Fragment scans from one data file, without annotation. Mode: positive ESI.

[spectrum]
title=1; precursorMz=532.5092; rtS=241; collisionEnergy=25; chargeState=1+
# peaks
55.019;39.0%
57.071;2.1%
73.029;3.2%
89.006;21.2%
115.021;16.8%
143.016;86.9%
161.027;6.2%
329.214;16.1%
347.225;3.2%
515.413;100.0%

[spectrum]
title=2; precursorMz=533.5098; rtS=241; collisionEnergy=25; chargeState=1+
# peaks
55.019;40.9%
56.022;4.5%
57.071;2.3%
73.029;3.7%
89.006;22.0%
90.009;2.3%
115.021;16.1%
116.025;3.2%
143.016;82.5%
144.019;20.3%
161.027;5.8%
329.214;7.3%
330.217;11.3%
516.416;100.0%

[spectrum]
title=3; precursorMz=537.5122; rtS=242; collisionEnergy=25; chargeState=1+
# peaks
299.061;100.0%

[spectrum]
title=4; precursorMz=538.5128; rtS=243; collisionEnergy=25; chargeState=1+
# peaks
91.058;48.2%
167.055;63.7%
264.268;82.7%
283.263;47.9%
299.061;100.0%
301.058;89.2%
520.508;52.1%

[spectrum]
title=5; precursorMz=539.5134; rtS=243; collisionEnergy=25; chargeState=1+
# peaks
57.071;32.5%
87.045;48.9%
89.060;94.2%
91.058;55.0%
104.107;36.1%
133.086;62.6%
167.055;75.2%
184.073;40.8%
187.075;36.8%
215.070;51.0%
223.063;39.1%
264.268;66.6%
265.272;67.3%
283.205;76.7%
283.263;37.1%
284.266;55.5%
289.143;50.9%
299.061;69.0%
300.060;63.7%
301.058;81.5%
302.058;47.0%
317.138;31.6%
321.181;84.5%
391.211;81.7%
395.254;100.0%
465.283;50.3%
521.512;75.6%
522.137;51.0%

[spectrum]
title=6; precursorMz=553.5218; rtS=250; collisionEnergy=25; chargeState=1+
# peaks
497.272;100.0%

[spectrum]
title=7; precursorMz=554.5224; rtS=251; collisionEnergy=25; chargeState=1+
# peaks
554.372;100.0%

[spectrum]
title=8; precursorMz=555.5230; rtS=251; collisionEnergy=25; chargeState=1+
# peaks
89.060;40.7%
133.086;19.7%
555.528;100.0%

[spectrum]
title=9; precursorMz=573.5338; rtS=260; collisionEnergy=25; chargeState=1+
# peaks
59.061;100.0%

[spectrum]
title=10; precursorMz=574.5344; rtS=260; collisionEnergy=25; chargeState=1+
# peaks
59.061;100.0%
60.056;11.6%
60.058;2.3%
60.065;6.5%
199.133;2.2%

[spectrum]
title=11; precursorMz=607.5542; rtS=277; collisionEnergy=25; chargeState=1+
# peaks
57.071;12.6%
327.078;27.6%
383.140;46.9%
439.203;51.7%
495.265;100.0%
551.328;42.8%

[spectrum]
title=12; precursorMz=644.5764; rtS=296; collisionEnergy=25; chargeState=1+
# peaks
130.159;11.3%
230.248;100.0%
258.279;5.3%
264.268;13.4%
464.446;3.1%
626.498;6.7%

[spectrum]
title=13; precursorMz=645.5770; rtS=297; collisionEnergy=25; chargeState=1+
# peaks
57.071;3.6%
71.086;2.3%
89.060;6.5%
130.159;13.7%
131.162;3.3%
133.086;3.6%
230.248;100.0%
231.251;56.0%
258.279;5.1%
259.282;3.4%
264.268;11.9%
265.272;10.2%
465.449;4.3%
627.502;9.9%

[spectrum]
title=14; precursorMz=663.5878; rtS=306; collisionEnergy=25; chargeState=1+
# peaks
57.071;12.8%
327.077;18.6%
383.140;48.6%
439.202;68.0%
495.265;100.0%
551.327;66.3%
607.389;35.1%

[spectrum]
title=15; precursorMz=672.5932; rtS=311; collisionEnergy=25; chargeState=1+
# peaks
57.071;3.3%
89.060;5.9%
133.086;2.9%
158.190;27.5%
256.263;3.6%
257.267;3.1%
258.243;2.9%
258.279;100.0%
286.310;5.5%
672.595;3.0%

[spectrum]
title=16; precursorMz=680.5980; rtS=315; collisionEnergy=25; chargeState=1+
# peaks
57.071;4.6%
327.078;3.1%
383.140;15.3%
439.203;38.0%
495.265;49.2%
551.328;35.7%
607.390;32.5%
663.453;100.0%

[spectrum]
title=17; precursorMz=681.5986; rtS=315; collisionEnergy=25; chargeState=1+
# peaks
57.071;4.6%
383.140;8.2%
384.144;8.0%
439.203;14.6%
440.206;22.6%
495.265;15.3%
496.269;35.9%
551.328;7.7%
552.331;31.7%
607.391;4.0%
608.394;32.9%
664.456;100.0%

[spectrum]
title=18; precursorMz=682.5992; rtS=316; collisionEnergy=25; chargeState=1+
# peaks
57.071;4.6%
81.071;2.2%
87.045;2.4%
89.060;5.1%
133.086;3.1%
337.273;5.1%
383.140;4.1%
383.367;3.7%
384.144;7.4%
385.146;4.6%
439.203;5.0%
440.206;16.5%
441.209;15.1%
495.265;3.9%
496.269;20.2%
497.272;27.2%
552.332;13.3%
553.335;27.8%
608.394;7.0%
609.397;31.6%
665.459;100.0%

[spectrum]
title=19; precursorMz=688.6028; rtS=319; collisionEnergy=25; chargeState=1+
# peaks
89.060;3.6%
133.086;2.4%
174.185;100.0%
274.274;4.0%

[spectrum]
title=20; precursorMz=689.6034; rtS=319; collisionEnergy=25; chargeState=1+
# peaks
57.071;3.7%
71.086;2.0%
81.071;2.5%
86.097;2.6%
87.045;3.6%
89.060;8.2%
95.086;2.6%
133.086;4.2%
174.185;100.0%
175.189;30.1%
184.073;36.7%
195.003;2.9%
274.274;2.9%
548.475;2.0%
672.564;2.5%

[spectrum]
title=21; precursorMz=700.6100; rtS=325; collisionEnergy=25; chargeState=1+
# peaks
57.071;6.0%
71.086;4.4%
85.102;2.6%
89.060;4.0%
133.086;2.3%
184.073;2.3%
186.222;100.0%
199.133;4.2%
264.268;3.1%
286.310;16.2%

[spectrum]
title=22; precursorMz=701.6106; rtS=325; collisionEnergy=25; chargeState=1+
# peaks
57.071;7.7%
59.061;2.1%
71.086;5.0%
85.102;2.8%
87.045;2.6%
89.060;3.7%
133.086;2.0%
184.073;18.1%
186.222;100.0%
187.225;37.2%
199.133;3.5%
264.268;2.2%
286.310;10.7%
287.313;8.6%
684.603;2.1%

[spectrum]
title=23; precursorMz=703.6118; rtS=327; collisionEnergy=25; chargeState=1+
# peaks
60.082;2.1%
86.097;9.1%
125.000;4.2%
184.073;100.0%

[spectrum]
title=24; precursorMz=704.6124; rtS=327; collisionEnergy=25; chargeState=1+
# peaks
86.097;8.3%
89.060;2.6%
125.000;3.8%
184.073;100.0%
185.077;11.3%

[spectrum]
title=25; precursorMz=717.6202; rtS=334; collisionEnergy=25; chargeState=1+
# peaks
57.071;2.5%
60.082;2.2%
67.055;2.4%
71.086;2.1%
81.070;3.1%
86.097;9.4%
95.086;3.0%
125.000;4.3%
184.073;100.0%
202.216;11.9%
203.220;4.2%
575.503;2.0%
576.506;29.2%

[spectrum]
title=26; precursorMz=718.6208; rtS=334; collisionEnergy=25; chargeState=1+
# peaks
60.082;2.3%
86.097;9.8%
125.000;4.3%
184.073;100.0%
577.518;4.6%

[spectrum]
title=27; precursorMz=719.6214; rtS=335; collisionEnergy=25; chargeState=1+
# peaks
60.082;2.2%
86.097;9.5%
125.000;4.5%
184.073;100.0%
185.076;15.1%
578.522;5.1%

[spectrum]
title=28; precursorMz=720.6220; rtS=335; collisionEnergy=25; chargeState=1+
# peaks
57.071;2.1%
60.082;2.3%
86.097;9.3%
95.086;2.6%
125.000;4.4%
184.073;100.0%
185.076;16.1%
186.077;6.8%
535.472;19.2%
579.525;3.4%

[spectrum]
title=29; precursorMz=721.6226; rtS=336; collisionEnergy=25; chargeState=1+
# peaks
59.061;100.0%
86.097;3.7%
184.073;35.5%
185.077;7.3%
186.077;3.5%
536.475;11.0%

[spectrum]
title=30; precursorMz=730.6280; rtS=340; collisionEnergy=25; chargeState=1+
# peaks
60.082;2.2%
86.097;9.5%
125.000;4.3%
184.073;100.0%
214.253;3.2%
215.128;2.5%
216.196;2.1%
589.519;2.4%

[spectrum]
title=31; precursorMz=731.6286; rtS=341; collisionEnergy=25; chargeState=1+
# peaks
60.082;2.1%
86.097;10.1%
125.000;4.3%
184.073;100.0%
185.077;9.6%

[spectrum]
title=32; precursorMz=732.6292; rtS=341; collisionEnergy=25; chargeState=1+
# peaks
60.082;2.3%
86.097;9.7%
125.000;4.4%
184.073;100.0%

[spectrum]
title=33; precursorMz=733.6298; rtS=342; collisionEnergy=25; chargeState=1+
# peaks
60.082;2.4%
86.097;9.9%
125.000;4.6%
184.073;100.0%
185.076;14.3%

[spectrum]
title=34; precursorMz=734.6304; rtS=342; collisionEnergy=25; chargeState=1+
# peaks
60.082;2.4%
86.097;9.6%
125.000;4.4%
184.073;100.0%
185.076;2.5%

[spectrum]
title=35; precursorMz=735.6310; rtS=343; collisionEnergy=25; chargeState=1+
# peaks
60.082;2.3%
86.097;9.7%
125.000;4.6%
184.073;100.0%
185.077;14.8%

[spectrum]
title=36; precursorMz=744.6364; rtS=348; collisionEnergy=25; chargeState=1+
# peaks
57.071;2.5%
67.055;2.3%
71.086;2.1%
81.070;3.2%
95.086;3.4%
109.101;2.1%
184.073;11.4%
230.248;100.0%
603.533;21.8%

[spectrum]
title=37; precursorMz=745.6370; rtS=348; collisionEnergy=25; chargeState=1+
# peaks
57.071;2.8%
67.055;2.3%
71.086;2.3%
81.070;3.8%
95.086;3.8%
109.101;2.1%
184.073;15.2%
230.248;100.0%
231.251;45.7%
604.538;27.1%

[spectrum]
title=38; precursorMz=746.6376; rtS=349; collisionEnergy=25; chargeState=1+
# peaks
57.071;2.9%
60.082;2.1%
71.086;2.6%
81.070;2.5%
86.097;8.9%
89.060;3.2%
95.086;2.6%
125.000;4.4%
133.086;2.0%
184.073;100.0%
230.248;42.8%
231.251;19.5%
232.254;3.9%
605.409;2.0%
605.548;11.0%

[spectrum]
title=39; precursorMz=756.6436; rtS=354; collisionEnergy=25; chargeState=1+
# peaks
60.082;2.4%
86.097;10.7%
125.000;4.5%
184.073;100.0%

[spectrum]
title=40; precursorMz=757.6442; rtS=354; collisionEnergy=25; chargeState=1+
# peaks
60.082;2.4%
86.097;10.2%
125.000;4.6%
184.073;100.0%
185.077;12.6%

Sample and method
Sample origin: Mus musculus
Mass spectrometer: Thermo Q Exactive Plus Orbitrap
Run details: time: 12 weeks; material: liver; treatment: vehicle (PBS); condition: PBS; chromatography: None (Direct infusion)
Study: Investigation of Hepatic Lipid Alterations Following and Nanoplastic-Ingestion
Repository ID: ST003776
